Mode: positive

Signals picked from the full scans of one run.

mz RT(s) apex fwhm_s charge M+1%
130.048 113 4.3e1 4 - -
289.978 113 8.7e1 3 - -
132.101 117 3.3e2 4 1 12
269.110 119 3.5e2 3 - -
136.061 119 2.8e2 4 1 9
284.103 122 1.2e2 3 - -
132.099 123 5.0e2 4 - -
152.056 123 1.7e2 3 - -
346.117 126 7.8e1 3 - -
141.961 130 5.1e1 27 - -
568.144 131 5.7e1 3 - -
481.106 131 4.4e1 4 - -
203.140 136 5.2e1 2 - -
113.965 143 5.3e1 35 - -
120.076 153 5.7e2 3 - -
167.091 153 1.6e2 3 - -
121.085 153 9.9e1 3 - -
131.051 153 4.4e1 3 - -
128.952 158 4.4e1 8 - -
195.123 160 8.2e1 3 - -
281.154 160 8.2e1 3 - -
113.968 161 5.4e1 4 - -
130.967 164 5.3e1 59 - -
128.956 167 4.6e1 10 - -
219.051 170 1.4e2 7 - -
219.047 171 1.3e2 3 - -
113.965 174 5.5e1 73 - -
474.174 176 3.7e2 3 1 28
239.151 182 1.4e2 2 - -
261.133 182 7.0e1 4 - -
128.952 182 4.4e1 47 - -
501.126 183 1.1e2 2 - -
235.143 186 1.9e2 3 - -
130.970 186 4.9e1 5 - -
229.154 187 6.4e1 6 - -
448.193 188 3.9e2 3 1 28
700.156 189 7.5e1 3 - -
188.066 192 6.2e2 3 - -
205.097 192 3.0e2 3 - -
189.073 192 1.2e2 3 - -
307.166 194 6.0e1 5 - -
562.247 195 6.7e1 2 - -
359.231 198 5.8e1 3 - -
283.179 200 1.4e2 4 - -
265.158 200 6.7e1 4 - -
305.158 200 5.7e1 4 - -
231.169 201 1.6e2 5 - -
130.967 208 5.1e1 29 - -
743.202 213 5.1e1 4 - -
344.226 216 6.2e1 3 - -
581.140 216 5.0e3 4 - -
582.152 216 1.8e3 3 1 26
1161.287 216 1.9e2 2 - -
580.138 216 1.2e2 4 - -
327.204 216 9.8e1 3 - -
608.101 216 8.3e1 3 - -
563.136 216 8.1e1 3 - -
607.606 216 6.2e1 3 - -
1215.214 216 5.9e1 3 - -
635.064 216 4.5e1 3 - -
1741.402 216 4.5e1 2 - -
579.134 217 7.8e1 3 - -
634.058 217 5.1e1 2 - -
603.126 217 4.9e1 4 - -
438.189 218 6.5e1 4 - -
177.055 219 8.2e1 4 - -
130.968 220 4.8e1 19 - -
449.109 220 5.0e1 3 - -
408.179 226 7.4e1 3 - -
595.159 227 1.7e2 3 1 36
1214.193 227 1.2e2 3 1 100
582.688 227 1.0e2 3 - -
634.059 227 8.3e1 8 - -
582.153 228 3.8e3 3 1 34
1161.288 228 3.5e2 3 - -
580.139 228 2.5e2 4 - -
1741.421 228 2.3e2 2 1 89
608.103 228 1.1e2 4 2 63
1163.312 228 8.1e1 3 - -
597.146 228 6.3e1 4 - -
603.130 228 6.2e1 7 - -
1216.220 228 5.9e1 3 - -
583.152 228 1.1e3 5 1 27
613.138 228 1.9e2 5 1 36
563.139 228 1.6e2 4 1 33
579.131 228 1.6e2 3 - -
408.180 231 8.4e1 3 - -
581.142 231 4.4e3 4 - -
245.186 232 1.2e2 3 - -
635.064 232 5.5e1 6 - -
566.156 233 1.9e3 3 1 28
592.109 233 5.8e1 2 - -
1130.307 233 4.8e1 3 - -
547.143 233 1.2e2 3 - -
723.086 234 6.2e1 3 - -
612.163 235 2.7e3 3 1 33
664.068 235 1.8e2 4 - -
665.082 235 1.6e2 4 - -
643.150 235 1.4e2 3 - -
1221.309 235 1.2e2 2 1 43
1274.224 235 1.1e2 3 - -
609.140 235 7.6e1 3 - -
610.148 236 1.6e2 4 - -
515.142 236 7.8e1 4 1 34
633.141 236 5.4e1 4 - -
666.074 236 4.6e1 5 - -
449.109 236 1.6e2 4 1 20
757.212 237 5.0e1 3 - -
727.205 238 1.7e2 3 1 41
113.966 238 4.8e1 11 - -
595.157 239 1.6e2 3 1 17
595.164 240 1.6e2 4 1 17
158.959 240 9.5e1 5 - -
113.963 240 4.8e1 9 - -
337.056 240 1.5e2 5 - -
209.154 242 5.3e1 3 - -
652.807 242 6.8e1 3 - -
592.105 243 9.0e1 3 - -
664.072 243 7.7e1 2 - -
564.358 243 4.8e1 4 - -
566.154 244 4.3e3 4 1 34
547.142 244 3.1e2 3 - -
1693.438 244 2.9e2 2 1 87
1182.211 244 1.5e2 3 1 97
245.187 244 1.5e2 3 - -
1746.361 244 7.2e1 2 - -
665.070 244 6.2e1 3 - -
1129.300 244 3.1e2 3 1 66
956.124 245 1.3e2 3 - -
340.072 245 6.2e2 3 1 25
730.043 245 1.4e2 2 1 62
437.993 245 8.6e1 4 - -
1295.200 245 5.2e1 2 - -
787.224 246 4.9e1 3 - -
611.165 246 1.6e2 4 - -
341.083 246 1.2e2 6 - -
449.102 247 1.7e3 2 1 27
448.099 248 7.9e1 4 - -
618.057 249 7.4e1 2 - -
619.078 249 6.5e1 4 - -
1182.205 249 5.2e1 4 - -
565.142 250 5.1e3 3 - -
566.155 250 2.0e3 4 1 31
547.145 250 1.5e2 4 1 35
1130.313 250 4.6e1 4 - -
181.052 251 4.9e1 5 - -
597.159 253 1.0e2 4 - -
113.964 254 4.6e1 11 - -
236.179 256 4.0e2 2 - -
596.168 257 2.6e3 3 1 31
649.080 257 1.5e2 3 - -
617.150 257 5.6e1 4 - -
597.599 257 4.8e1 3 - -
596.166 257 2.6e3 5 1 30
433.113 257 1.8e2 4 1 24
648.076 257 1.7e2 4 - -
1242.231 257 1.3e2 3 1 77
651.080 258 4.3e1 4 - -
480.220 260 5.9e2 3 1 28
130.967 260 5.4e1 12 - -
128.954 260 4.6e1 17 - -
158.962 261 1.2e2 47 - -
757.190 263 6.3e3 3 1 37
565.155 263 1.4e2 7 1 36
840.113 264 4.6e1 2 - -
787.205 265 4.1e3 3 1 37
819.191 265 6.4e1 5 - -
1411.363 265 5.1e1 2 - -
1303.237 265 5.0e1 3 - -
801.183 265 5.0e1 4 - -
626.178 265 2.4e3 3 1 31
482.239 265 3.2e2 2 - -
678.087 265 1.2e2 4 - -
679.090 265 1.0e2 3 - -
463.124 265 8.3e1 3 - -
647.155 265 4.9e1 4 - -
681.108 265 4.5e1 3 - -
625.166 266 5.4e3 4 - -
841.114 266 5.3e1 4 - -
219.103 266 4.9e1 3 - -
535.141 267 4.9e2 3 1 35
480.220 268 5.2e2 3 - -
579.172 269 5.3e1 3 - -
128.952 270 5.1e1 13 - -
482.232 270 1.7e2 4 - -
801.218 270 5.7e1 2 - -
683.142 271 1.1e3 3 1 31
653.134 271 1.4e2 3 - -
565.147 272 5.5e1 5 - -
596.172 272 5.6e1 6 - -
279.169 273 7.4e1 3 - -
433.111 273 3.3e2 3 1 23
757.199 274 1.1e2 3 1 42
130.967 274 5.9e1 24 - -
347.169 277 6.8e1 3 - -
186.956 278 4.3e1 6 - -
339.070 279 2.3e2 4 - -
503.188 279 6.5e2 3 1 29
520.192 279 1.2e2 3 - -
669.164 279 9.6e1 2 - -
